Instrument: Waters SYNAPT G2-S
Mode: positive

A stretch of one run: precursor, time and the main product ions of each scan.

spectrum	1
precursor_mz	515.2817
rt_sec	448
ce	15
#,peak_mz,Height
1,130.0511,59
2,177.0224,45
3,231.0346,71
4,241.8638,64
5,261.2222,59
6,296.0219,52
7,297.2001,54
8,306.1953,43
9,314.9087,57
10,320.0104,48
11,335.2950,43
12,339.2511,1000
13,340.2530,110
14,341.2130,112
15,349.8199,45
16,349.8354,41
17,368.8652,59
18,371.1842,64
19,382.1995,45
20,413.2970,69
21,453.7957,57
22,461.2548,43
23,461.9071,45
24,472.0280,45
25,484.4828,93
26,490.2196,62
27,511.8892,250
28,515.2855,113
$$$$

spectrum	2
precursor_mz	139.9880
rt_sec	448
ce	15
#,peak_mz,Height
1,100.9561,567
2,105.7857,1000
$$$$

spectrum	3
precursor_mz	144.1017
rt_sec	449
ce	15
#,peak_mz,Height
1,108.0659,1000
$$$$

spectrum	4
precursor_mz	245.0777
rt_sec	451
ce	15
#,peak_mz,Height
1,131.0491,784
2,201.1604,757
3,205.0629,1000
4,233.0165,514
$$$$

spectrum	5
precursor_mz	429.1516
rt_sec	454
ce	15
#,peak_mz,Height
1,107.0846,371
2,119.0878,564
3,124.0748,319
4,131.0827,387
5,149.0974,387
6,156.0953,290
7,157.0997,323
8,171.1162,339
9,180.9275,242
10,186.1288,709
11,190.1304,548
12,198.9571,581
13,202.1640,306
14,212.1534,337
15,239.0361,629
16,244.8867,371
17,255.1393,419
18,256.7827,290
19,261.1226,1000
20,270.2325,242
21,286.7820,387
22,287.7894,355
23,303.7601,242
24,313.6873,242
25,333.2229,436
26,336.2561,306
27,337.2536,258
28,390.9697,484
$$$$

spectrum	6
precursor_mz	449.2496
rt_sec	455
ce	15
#,peak_mz,Height
1,100.9157,131
2,169.8939,319
3,172.1910,215
4,190.9169,185
5,195.1406,192
6,233.8948,173
7,284.1288,138
8,284.3053,127
9,316.1158,138
10,326.2226,223
11,337.3325,146
12,347.1462,285
13,353.1970,181
14,357.3452,242
15,361.1668,138
16,370.3969,131
17,377.1148,127
18,382.1599,373
19,388.6827,131
20,396.6890,188
21,400.3002,154
22,408.0320,150
23,427.3726,142
24,429.5038,258
25,431.2390,535
26,439.0692,223
27,447.1299,150
28,449.2460,1000
$$$$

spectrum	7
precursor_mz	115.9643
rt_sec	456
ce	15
#,peak_mz,Height
1,116.0580,1000
$$$$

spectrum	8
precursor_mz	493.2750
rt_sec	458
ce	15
#,peak_mz,Height
1,130.0762,163
2,149.1353,155
3,196.8602,177
4,199.0248,143
5,204.1137,143
6,206.0227,135
7,214.0499,204
8,217.0324,150
9,224.0331,198
10,232.9097,245
11,252.1303,163
12,256.1471,218
13,263.1935,157
14,320.2518,150
15,321.1970,211
16,321.2119,218
17,324.8891,177
18,342.0555,150
19,347.7865,157
20,349.1578,204
21,392.1684,320
22,453.0085,286
23,458.2614,157
24,473.8907,306
25,475.2699,613
26,475.3036,157
27,493.2678,547
28,493.2807,1000
$$$$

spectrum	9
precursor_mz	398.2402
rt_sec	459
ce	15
#,peak_mz,Height
1,398.2402,1000
$$$$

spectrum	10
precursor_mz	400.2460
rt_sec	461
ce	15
#,peak_mz,Height
1,111.0416,31
2,223.8773,23
3,231.9345,24
4,233.1539,38
5,233.9402,35
6,241.1234,27
7,251.1613,24
8,267.1003,54
9,281.0744,26
10,287.9439,31
11,289.1319,31
12,310.8763,47
13,314.1734,23
14,315.1809,39
15,319.3764,35
16,367.8543,19
17,383.9189,45
18,398.2389,20
19,400.2481,1000
$$$$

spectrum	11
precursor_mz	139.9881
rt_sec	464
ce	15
#,peak_mz,Height
1,140.0283,1000
$$$$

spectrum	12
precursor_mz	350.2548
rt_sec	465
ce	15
#,peak_mz,Height
1,105.0746,333
2,115.0582,762
3,115.0616,181
4,115.0936,1000
5,116.0935,333
6,127.0061,281
7,136.0812,367
8,140.0699,263
9,143.0911,281
10,157.9886,298
11,171.1181,242
12,171.1217,529
13,180.8982,263
14,184.1280,351
15,194.1528,386
16,228.9471,1000
17,230.1392,438
18,246.0866,298
19,251.0921,438
20,265.9586,421
21,291.9969,509
22,303.1458,386
23,309.2092,298
$$$$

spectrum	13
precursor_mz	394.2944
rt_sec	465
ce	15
#,peak_mz,Height
1,135.0104,551
2,159.1173,306
3,166.0014,347
4,182.9939,286
5,213.0541,306
6,223.1323,367
7,228.1436,388
8,278.0106,490
9,293.8206,286
10,295.2065,653
11,296.1612,1000
12,336.8364,449
13,394.3003,347
$$$$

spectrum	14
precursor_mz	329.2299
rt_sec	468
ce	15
#,peak_mz,Height
1,102.1189,114
2,105.1109,449
3,151.0912,75
4,175.0120,59
5,175.0748,91
6,187.0980,102
7,197.8722,59
8,217.1083,91
9,218.8413,67
10,223.8103,75
11,232.0326,114
12,232.0431,150
13,232.8342,118
14,251.0615,75
15,253.1013,110
16,268.2647,67
17,271.2561,1000
18,291.1200,118
19,329.2292,778
$$$$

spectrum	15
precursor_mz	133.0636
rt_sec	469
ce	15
#,peak_mz,Height
1,101.9484,1000
2,117.9600,843
$$$$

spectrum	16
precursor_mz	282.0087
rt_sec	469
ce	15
#,peak_mz,Height
1,121.0994,500
2,128.0598,529
3,134.0953,836
4,134.0995,385
5,134.8944,600
6,135.0990,933
7,158.0305,467
8,172.1134,767
9,174.9743,566
10,184.1145,700
11,185.0113,1000
12,199.0988,900
13,235.1125,600
14,282.0084,500
$$$$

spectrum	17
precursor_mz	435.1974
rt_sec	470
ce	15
#,peak_mz,Height
1,123.9458,366
2,123.9687,309
3,148.1269,342
4,174.9120,301
5,195.1938,593
6,218.0351,325
7,221.7464,439
8,231.1265,333
9,248.1501,293
10,248.7273,366
11,259.1695,451
12,270.2852,325
13,303.1182,342
14,328.0270,350
15,329.1224,317
16,336.0716,309
17,337.3510,333
18,340.0741,764
19,344.8601,504
20,348.6621,512
21,350.8220,301
22,367.7041,1000
23,368.9660,333
24,381.2959,317
25,382.3078,496
26,406.6862,366
27,410.9727,309
28,418.7545,358
$$$$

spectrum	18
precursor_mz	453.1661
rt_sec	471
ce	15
#,peak_mz,Height
1,148.9912,58
2,153.0717,65
3,175.1445,65
4,177.0543,65
5,180.0826,201
6,191.0148,56
7,195.0703,65
8,210.7797,83
9,210.9297,77
10,211.0623,59
11,212.0262,56
12,214.0452,83
13,215.0493,86
14,229.0281,94
15,269.9384,115
16,269.9643,142
17,281.1475,485
18,287.1623,89
19,288.9604,56
20,303.2591,65
21,307.9354,68
22,331.0466,89
23,339.2516,139
24,364.6570,195
25,401.3911,62
26,438.0061,106
27,447.7284,80
28,453.1652,1000
$$$$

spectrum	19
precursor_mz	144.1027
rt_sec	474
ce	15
#,peak_mz,Height
1,144.1022,1000
$$$$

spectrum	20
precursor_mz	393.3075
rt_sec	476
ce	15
#,peak_mz,Height
1,123.0566,358
2,160.1603,472
3,181.8862,302
4,208.1691,321
5,210.8549,623
6,246.2655,264
7,263.9279,283
8,266.2901,302
9,267.0019,321
10,290.2539,264
11,291.2494,321
12,302.9243,490
13,306.9148,283
14,315.0056,396
15,319.2394,283
16,336.3036,434
17,346.3737,283
18,355.1540,453
19,361.3132,490
20,364.4147,396
21,378.0788,1000
22,387.8347,528
23,393.3028,755
$$$$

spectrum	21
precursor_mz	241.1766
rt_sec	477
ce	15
#,peak_mz,Height
1,103.0533,246
2,115.1028,456
3,121.1010,597
4,127.9576,298
5,136.0851,316
6,160.0099,1000
7,176.9120,316
8,184.8866,474
9,226.1645,562
$$$$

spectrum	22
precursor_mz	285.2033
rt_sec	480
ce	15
#,peak_mz,Height
1,106.0876,1000
2,118.0361,241
3,119.0879,345
4,134.9216,741
5,152.8067,328
6,157.8606,293
7,167.0703,514
8,172.9911,293
9,181.1464,431
10,192.8988,500
11,197.1241,414
12,201.0094,276
13,223.7405,276
14,227.1946,292
15,240.1689,345
16,256.1380,500
17,257.1263,396
$$$$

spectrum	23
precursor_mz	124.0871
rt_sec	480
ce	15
#,peak_mz,Height
1,113.4222,1000
$$$$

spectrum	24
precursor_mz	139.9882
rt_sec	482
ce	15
#,peak_mz,Height
1,100.9598,684
2,115.0555,540
3,127.0554,1000
$$$$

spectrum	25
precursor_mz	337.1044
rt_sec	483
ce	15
#,peak_mz,Height
1,107.0467,165
2,114.8911,160
3,119.0868,186
4,119.8529,170
5,133.9118,139
6,134.0621,134
7,155.0686,160
8,159.0434,150
9,168.1529,175
10,171.9132,201
11,188.9124,258
12,193.9580,159
13,200.8679,206
14,200.9259,144
15,207.2413,144
16,221.9870,134
17,235.0924,144
18,268.7935,186
19,281.0660,139
20,290.0141,165
21,293.7152,417
22,299.2437,289
23,313.7813,155
24,318.3700,139
25,324.2741,304
26,331.8863,211
27,333.3292,150
28,337.1042,1000
$$$$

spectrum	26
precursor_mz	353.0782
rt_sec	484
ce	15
#,peak_mz,Height
1,128.0452,326
2,128.1392,416
3,158.9980,651
4,161.1344,349
5,177.1652,698
6,185.8910,372
7,185.9668,349
8,187.0046,768
9,205.0418,349
10,214.0297,392
11,228.2138,651
12,230.1393,512
13,236.8199,604
14,243.0432,349
15,246.1040,349
16,261.1867,395
17,261.7769,651
18,267.1015,465
19,270.9854,488
20,272.9883,1000
21,318.2415,465
22,337.2256,349
23,338.8524,326
24,349.8714,419
$$$$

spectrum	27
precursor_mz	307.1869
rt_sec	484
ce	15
#,peak_mz,Height
1,117.0706,147
2,140.0887,147
3,153.1374,225
4,154.0220,235
5,155.0565,186
6,176.0667,196
7,176.0940,392
8,192.9579,255
9,213.2440,216
10,215.8181,147
11,233.1664,284
12,233.9394,1000
13,236.1024,304
14,250.8955,490
15,252.0877,304
16,263.1825,235
17,273.0123,274
18,307.1844,559
$$$$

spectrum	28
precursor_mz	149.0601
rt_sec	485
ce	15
#,peak_mz,Height
1,120.0834,1000
$$$$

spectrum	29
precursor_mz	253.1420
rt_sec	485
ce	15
#,peak_mz,Height
1,143.0731,1000
2,158.0225,615
3,167.0865,577
4,169.1004,654
5,176.1396,577
6,187.1072,1000
7,217.1629,577
8,240.1143,654
$$$$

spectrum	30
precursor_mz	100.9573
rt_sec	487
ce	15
#,peak_mz,Height
1,101.2749,1000
$$$$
